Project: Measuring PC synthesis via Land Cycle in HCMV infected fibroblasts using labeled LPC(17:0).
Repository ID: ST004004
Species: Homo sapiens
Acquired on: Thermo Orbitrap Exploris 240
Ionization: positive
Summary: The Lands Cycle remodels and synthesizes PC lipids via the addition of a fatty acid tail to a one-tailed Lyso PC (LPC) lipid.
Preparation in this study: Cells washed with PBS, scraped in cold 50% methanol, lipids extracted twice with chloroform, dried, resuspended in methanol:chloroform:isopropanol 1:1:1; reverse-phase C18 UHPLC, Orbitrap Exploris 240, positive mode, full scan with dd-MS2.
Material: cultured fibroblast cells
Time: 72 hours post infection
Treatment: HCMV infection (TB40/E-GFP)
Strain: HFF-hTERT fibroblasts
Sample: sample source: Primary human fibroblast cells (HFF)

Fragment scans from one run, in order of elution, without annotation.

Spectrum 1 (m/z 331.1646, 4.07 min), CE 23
```text
1) 62.9817=91
2) 75.9038=81
3) 133.1370=82
4) 327.7479=100
```

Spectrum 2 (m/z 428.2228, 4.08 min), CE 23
```text
1) 67.0809=4
2) 119.8553=4
3) 359.0275=10
4) 368.2013=7
5) 428.2228=100
```

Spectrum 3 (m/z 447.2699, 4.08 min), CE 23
```text
1) 65.8903=53
2) 100.0261=51
3) 114.0845=45
4) 202.0658=100
5) 267.0255=57
6) 331.9857=52
7) 399.2163=58
```

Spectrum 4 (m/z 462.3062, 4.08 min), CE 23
```text
1) 56.8894=92
2) 138.1366=84
3) 168.8816=91
4) 174.1377=85
5) 216.9295=99
6) 277.6985=88
7) 307.0695=100
8) 308.6780=95
9) 395.9106=86
```

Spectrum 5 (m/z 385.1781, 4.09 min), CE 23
```text
1) 67.0542=7
2) 79.0540=5
3) 91.0542=4
4) 93.0697=9
5) 95.0854=7
6) 105.0698=5
7) 107.0856=5
8) 117.0700=4
9) 119.0852=4
10) 121.1013=4
11) 147.1170=3
12) 159.1171=3
13) 171.1167=3
14) 203.8813=4
15) 274.9079=3
16) 316.9464=4
17) 363.2605=3
18) 385.1785=100
```

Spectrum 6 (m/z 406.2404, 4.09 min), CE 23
```text
1) 84.9873=85
2) 116.0952=100
3) 175.8768=81
4) 182.8479=83
5) 193.0865=79
6) 229.2133=74
```

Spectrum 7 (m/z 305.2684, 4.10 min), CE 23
```text
1) 82.0226=44
2) 96.8913=43
3) 185.0807=100
4) 214.0662=41
5) 225.2731=42
6) 291.0012=53
```

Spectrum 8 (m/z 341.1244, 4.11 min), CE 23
```text
1) 71.0083=84
2) 76.0241=84
3) 94.8645=99
4) 173.0968=100
5) 239.1530=90
6) 314.3361=87
7) 323.1974=100
```

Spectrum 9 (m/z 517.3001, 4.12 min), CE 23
```text
1) 92.9806=92
2) 130.9294=92
3) 239.8833=100
4) 375.1660=97
5) 431.1879=84
6) 459.9034=90
```

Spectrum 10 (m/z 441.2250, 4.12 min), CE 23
```text
1) 353.2993=3
2) 441.2246=100
```

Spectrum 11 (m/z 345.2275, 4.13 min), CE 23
```text
1) 223.8086=100
2) 255.7588=84
```

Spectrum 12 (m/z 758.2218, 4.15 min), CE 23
```text
1) 149.0455=6
2) 167.0557=9
3) 221.0849=17
4) 225.0436=8
5) 239.0953=13
6) 281.0509=31
7) 299.0619=100
8) 307.7718=5
9) 341.0182=9
10) 355.0700=34
11) 359.0290=34
12) 396.9060=5
13) 415.0365=41
14) 429.0886=52
15) 503.1069=51
16) 614.7479=5
17) 637.7087=5
18) 758.2235=7
```

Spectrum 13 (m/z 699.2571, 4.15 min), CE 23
```text
1) 219.9444=84
2) 295.1027=100
3) 357.8850=74
4) 611.6185=87
```

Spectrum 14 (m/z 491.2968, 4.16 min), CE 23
```text
1) 84.0616=15
2) 162.9490=14
3) 163.8026=17
4) 222.2791=16
5) 259.1043=13
6) 279.8789=16
7) 342.0393=14
8) 350.2773=100
9) 397.2760=17
```

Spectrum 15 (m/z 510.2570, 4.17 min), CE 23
```text
1) 101.9381=1
2) 167.9800=2
3) 184.0731=12
4) 185.0765=3
5) 202.7601=1
6) 242.0497=1
7) 324.2592=2
8) 453.8156=1
9) 510.2563=100
```

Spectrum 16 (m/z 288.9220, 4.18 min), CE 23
```text
1) 63.0261=32
2) 90.9767=80
3) 99.1026=26
4) 102.8626=26
5) 103.9336=33
6) 203.0710=30
7) 220.9348=100
8) 221.1925=27
```

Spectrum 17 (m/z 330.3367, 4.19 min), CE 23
```text
1) 330.1117=1
2) 330.3366=100
```

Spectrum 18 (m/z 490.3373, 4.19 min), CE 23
```text
1) 100.8625=4
2) 257.2260=7
3) 349.2737=100
4) 447.2345=6
```

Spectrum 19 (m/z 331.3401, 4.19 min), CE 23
```text
1) 75.9426=1
2) 84.9990=1
3) 149.1880=1
4) 174.7866=1
5) 253.1300=1
6) 267.9953=1
7) 286.7871=1
8) 324.3982=1
9) 331.3399=100
```

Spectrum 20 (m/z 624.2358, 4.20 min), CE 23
```text
1) 133.0863=53
2) 136.1629=50
3) 221.0845=77
4) 239.0956=64
5) 295.1029=97
6) 452.3727=62
7) 563.1434=100
```

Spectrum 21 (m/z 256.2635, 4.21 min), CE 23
```text
1) 256.2632=100
```

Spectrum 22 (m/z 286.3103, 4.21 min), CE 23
```text
1) 114.0475=2
2) 223.7810=1
3) 250.1427=2
4) 286.3105=100
```

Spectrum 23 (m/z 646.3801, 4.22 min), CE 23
```text
1) 134.1116=41
2) 179.0255=45
3) 184.0735=47
4) 202.0658=81
5) 340.8193=42
6) 370.8644=48
7) 510.2561=100
```

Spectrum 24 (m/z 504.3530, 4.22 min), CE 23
```text
1) 91.0745=15
2) 98.9767=15
3) 102.1278=100
4) 139.8167=14
5) 146.0311=18
6) 152.9690=15
7) 156.9361=15
8) 167.0552=17
9) 288.1954=17
10) 300.0625=19
11) 327.6570=16
12) 344.9281=15
13) 358.2359=14
14) 362.2794=16
15) 363.2804=49
16) 443.1866=18
17) 461.1985=57
```

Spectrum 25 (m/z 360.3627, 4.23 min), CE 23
```text
1) 61.9281=1
2) 101.9210=1
3) 102.0001=1
4) 129.0556=1
5) 156.8893=2
6) 185.0812=2
7) 267.2906=1
8) 303.3087=1
9) 337.8378=1
10) 360.3623=100
```

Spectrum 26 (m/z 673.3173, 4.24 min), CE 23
```text
1) 87.9185=1
2) 125.9980=1
3) 140.0867=1
4) 141.0296=1
5) 225.9358=1
6) 299.0747=1
7) 387.1750=1
8) 439.1683=1
9) 453.1862=1
10) 481.1392=1
11) 481.1808=16
12) 499.1906=2
13) 527.6066=1
14) 555.2538=26
15) 581.2330=1
16) 599.2441=7
17) 655.3084=5
18) 673.3165=100
```

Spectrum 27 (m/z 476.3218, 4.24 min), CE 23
```text
1) 74.0142=58
2) 105.0604=49
3) 109.1278=45
4) 131.9189=46
5) 202.0656=100
6) 364.1766=58
```

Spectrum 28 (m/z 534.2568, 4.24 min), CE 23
```text
1) 92.9775=2
2) 135.0547=2
3) 138.1144=2
4) 184.0742=3
5) 313.7621=2
6) 391.9480=2
7) 408.8702=2
8) 443.6830=2
9) 473.2050=2
10) 488.1877=3
11) 491.2143=2
12) 534.2564=100
```

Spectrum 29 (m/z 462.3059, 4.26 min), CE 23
```text
1) 55.8563=65
2) 65.7870=65
3) 75.4694=78
4) 86.8068=79
5) 91.5454=67
6) 95.6784=72
7) 108.6840=100
8) 118.2621=73
9) 221.5882=79
10) 389.2464=79
```

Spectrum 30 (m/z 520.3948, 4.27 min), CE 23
```text
1) 104.1069=7
2) 106.8778=3
3) 117.1144=3
4) 121.1594=3
5) 124.8930=4
6) 184.0733=100
7) 202.0889=6
8) 336.6709=3
```
